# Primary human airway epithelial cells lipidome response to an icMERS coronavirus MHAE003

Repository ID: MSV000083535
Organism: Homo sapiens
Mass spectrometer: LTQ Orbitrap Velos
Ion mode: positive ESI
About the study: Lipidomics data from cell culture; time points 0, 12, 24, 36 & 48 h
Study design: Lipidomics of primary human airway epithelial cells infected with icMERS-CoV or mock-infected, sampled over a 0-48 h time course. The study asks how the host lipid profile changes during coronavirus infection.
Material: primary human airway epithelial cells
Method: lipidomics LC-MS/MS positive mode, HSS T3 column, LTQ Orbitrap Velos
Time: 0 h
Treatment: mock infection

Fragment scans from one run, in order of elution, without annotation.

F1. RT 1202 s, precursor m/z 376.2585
strong (>30%): 358.4105 293.3409
medium (5-30%): 359.4210 292.3632 320.3928 341.3233 291.2273
weak (<5%): 257.2254 274.3452 366.8938 233.2545 258.7713

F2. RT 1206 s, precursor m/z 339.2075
strong (>30%): 321.3958
medium (5-30%): 283.2605 303.3321 279.3438 297.2651 293.2709
weak (<5%): 255.3001 217.2161 166.1814 225.2069 195.2086 149.1911 111.1141 137.1637

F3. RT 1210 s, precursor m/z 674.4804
strong (>30%): 562.5335
medium (5-30%): 627.6680 520.5295 561.6921 614.7249
weak (<5%): 563.1689 615.7208 656.6505 515.5622 602.6126

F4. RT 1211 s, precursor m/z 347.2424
strong (>30%): 291.2258 329.3870 235.2455
medium (5-30%): 291.9261 225.2828 149.1821 330.4006
weak (<5%): 193.2166 311.3752 160.1745 217.1811 221.2590 245.1103 109.1272 273.3149 165.1963 114.1277

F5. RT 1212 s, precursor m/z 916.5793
strong (>30%): 255.2698 899.7028
medium (5-30%): 803.8574 804.8192 762.8831
weak (<5%): 269.2867 842.9742 730.8090 256.0300 387.4323 761.8296 829.9493 631.7017 830.9738 898.1617 559.5336 515.5829 763.9191 451.4488 803.0060 235.2171

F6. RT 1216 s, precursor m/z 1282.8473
strong (>30%): 987.8550 809.4893 1228.1644 787.7336 1266.1360 1119.0690 1255.3361 1226.1619 1224.9232 898.1304 982.0593 800.8672 974.1526 797.9272 540.5458 918.9668
medium (5-30%): 1279.3431 1130.2621 1239.6663 1170.3379 420.2156 639.3718

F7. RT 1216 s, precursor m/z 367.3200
strong (>30%): 255.1924 143.0673
medium (5-30%): 367.3164 149.0594
weak (<5%): 135.0801 109.1010 123.1166 169.1333 95.0855 155.1175 245.1534

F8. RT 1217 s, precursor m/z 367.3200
strong (>30%): 255.3091
medium (5-30%): 255.9433 245.2844 311.3545
weak (<5%): 149.1402 123.1606

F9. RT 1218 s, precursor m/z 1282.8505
strong (>30%): 1266.2834 977.0465 1256.2208 808.7174 560.0741 1138.1654 810.8630 1162.0710 777.5135 1235.8888 790.5175 614.3014 984.6251 722.6116 1074.4767 1011.3831 472.8495 823.7034 786.2682 654.8794 1202.2482
medium (5-30%): 816.2085

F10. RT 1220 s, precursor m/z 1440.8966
strong (>30%): 967.7292 733.4584 1157.2715
medium (5-30%): 966.2791 1359.7023 1314.8348 451.7626 380.1878 1069.3848 1165.3746 463.9932 999.2769 1294.7362 609.5576 1423.3658 1145.6984 527.3040 686.4359 1209.3722 1326.8796 723.8142 1163.5074

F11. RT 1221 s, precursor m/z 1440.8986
strong (>30%): 1283.9338 1104.2985 946.8147 1119.8107 1368.4739 966.9447 773.9999 1141.2054 935.2717 923.7310 1303.2443 836.8822 1380.2267 1423.0905 1347.2062 1307.1283 1239.5253 908.7175 1364.8193 420.4203 1037.1760
medium (5-30%): 599.8590

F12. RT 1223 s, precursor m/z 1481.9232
strong (>30%): 1007.8136 1008.8765 1172.6205
medium (5-30%): 1356.4893 1427.2002 1080.8350 1370.2262 1262.9244 809.1823 995.6619 1266.7639 1385.6693 1329.2534 574.6840 726.9678 1365.5254 1198.0125 433.7209 1009.7974 1111.7686 1086.0764 1450.4874

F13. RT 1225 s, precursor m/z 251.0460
strong (>30%): 194.1769 123.1563 162.9849 153.0951 167.1904 175.1064 97.9654 134.0916
medium (5-30%): 167.9915 201.1977 138.9331 227.7693

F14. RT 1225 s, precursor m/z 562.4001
strong (>30%): 544.5419 504.5322 449.4872 475.5759 518.0164 545.6970 295.3439 407.5011 543.6366 537.1258
medium (5-30%): 362.3587 432.5210 514.4682 324.9355 527.5481 501.6027 235.1137 469.5257 532.6144 552.2256 348.3705 435.4965

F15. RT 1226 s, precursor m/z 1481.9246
strong (>30%): 1007.8612 1407.2273
medium (5-30%): 1266.9010 1006.9220 1314.5126 1005.8116 1144.9757 1307.3306 1478.2638 1108.5309 1415.2764 1420.4348 1008.6565 1321.9263 784.4797 1292.2052
weak (<5%): 1324.1239 1362.5916 946.8157 1224.7485 877.8859 1208.1063

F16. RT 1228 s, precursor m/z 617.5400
strong (>30%): 504.5821 505.5498 503.5858
medium (5-30%): 477.5669 478.5499 476.5760 462.5547 461.5666
weak (<5%): 506.1506 463.5598 502.6057 140.1661 141.1354 602.6612

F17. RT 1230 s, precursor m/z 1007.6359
strong (>30%): 951.7667 504.5051 989.8419
medium (5-30%): 895.8450 519.5206 868.7416 842.2273 933.7970 990.8909 928.5042 975.8481 947.9041 865.8260 486.5335 674.7146 935.8129 612.4586 972.9071 930.9076 600.4666 785.8362 665.9761

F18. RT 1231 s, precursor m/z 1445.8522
strong (>30%): 1391.2710 1390.0052
medium (5-30%): 972.9861 1207.9213 934.9751 990.0042 1185.2781 952.1453 971.7275 421.4172 1218.0771 1313.2185 1363.8038 1177.9982 1094.0204 1430.2510 950.6155 1170.1537 1188.8568 703.4490 1089.7867 938.5593

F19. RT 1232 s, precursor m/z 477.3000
strong (>30%): 421.3821 420.4097
medium (5-30%): 364.3810 459.5097 365.3262 415.3481 433.4013
weak (<5%): 416.3755 458.5423 363.4091 422.1990 434.3831

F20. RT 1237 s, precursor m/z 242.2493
strong (>30%): 225.2745 128.1593 183.1902
medium (5-30%): 185.1566 156.1732 167.1116 114.0593 226.1462 124.1389 154.0737 123.1403 125.1685 85.1149 98.0976 102.9137 137.1698 166.1182 223.1594

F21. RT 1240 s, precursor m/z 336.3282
strong (>30%): 301.3607
medium (5-30%): 280.3126 240.2776 226.2421 212.2497 266.3174 235.2912 302.0227 198.2338 224.2187 210.2452 142.1399
weak (<5%): 290.3322 149.1894 156.1855 179.2068 175.2270 189.2361 219.2613 128.0920 123.1384 135.0953

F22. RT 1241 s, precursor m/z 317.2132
strong (>30%): 317.2110 191.1066
medium (5-30%): 135.0803 149.0596 163.0753 233.1171
weak (<5%): 149.0960 177.0910 187.1117 173.0960 107.0492 215.1065 175.1117 289.1798 145.0647 215.1431 109.1012 163.1118 275.1641 201.1274 261.1846 243.1379

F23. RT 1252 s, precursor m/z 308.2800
strong (>30%): 243.9521 290.3552 300.2809
medium (5-30%): 156.1761 263.9463 272.0593 230.7487 300.9725 181.2188 244.7719 210.2482 211.2307 141.1292 178.1971 237.2838

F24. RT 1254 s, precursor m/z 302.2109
strong (>30%): 284.3509
medium (5-30%): 285.0702 265.9256 230.2834 189.2029
weak (<5%): 149.1571 286.1027 264.8062 135.1505 205.1831 211.9547 187.1555 290.0312 187.9715 191.0123 241.9883 175.1864

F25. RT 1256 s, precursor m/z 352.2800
strong (>30%): 163.1729
medium (5-30%): 208.2580 163.8403
weak (<5%): 230.2475 194.1836 324.3951

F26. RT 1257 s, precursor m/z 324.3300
strong (>30%): 86.1036 305.3760
medium (5-30%): 183.1389 283.2008 182.1321 250.2953 96.0140

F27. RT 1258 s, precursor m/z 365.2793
strong (>30%): 347.4025
medium (5-30%): 307.3573 243.1985 329.3764 309.3027 305.3618 123.1309 320.3776 348.3395 346.6765 165.1729 201.1704
weak (<5%): 291.3176 163.1748 337.4107 149.1176 221.0913 191.2357 137.1688 263.1501 308.3104 321.3449

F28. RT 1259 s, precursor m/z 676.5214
strong (>30%): 564.5949 590.6349
medium (5-30%): 478.5094 563.7165 658.5975 620.5640 508.4984 603.7618
weak (<5%): 646.7892 522.5763 572.7451 565.5328 543.6508 411.4928 659.6703 523.5804 588.7294 521.6003 591.5544 460.4787 546.6135 477.6623

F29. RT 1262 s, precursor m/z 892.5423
strong (>30%): 271.1483 679.6140 843.7272
medium (5-30%): 229.2118 385.3466 875.9113 457.4519 571.6013 842.9911 874.8545 801.6119 544.5662 343.3128 573.5347 613.3768 499.4385 384.6669 498.7693 727.6521 271.9337 779.8285
weak (<5%): 685.6536

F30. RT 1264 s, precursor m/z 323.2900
strong (>30%): 287.3546 265.3149 123.1405 109.1151 267.2812
medium (5-30%): 151.1953 239.1820 165.2016 191.2437 221.2613 149.1085 281.3307 177.2242 181.1902 193.2245 197.2332 201.2325 163.0699 127.0513 121.1549 169.1820 155.1931
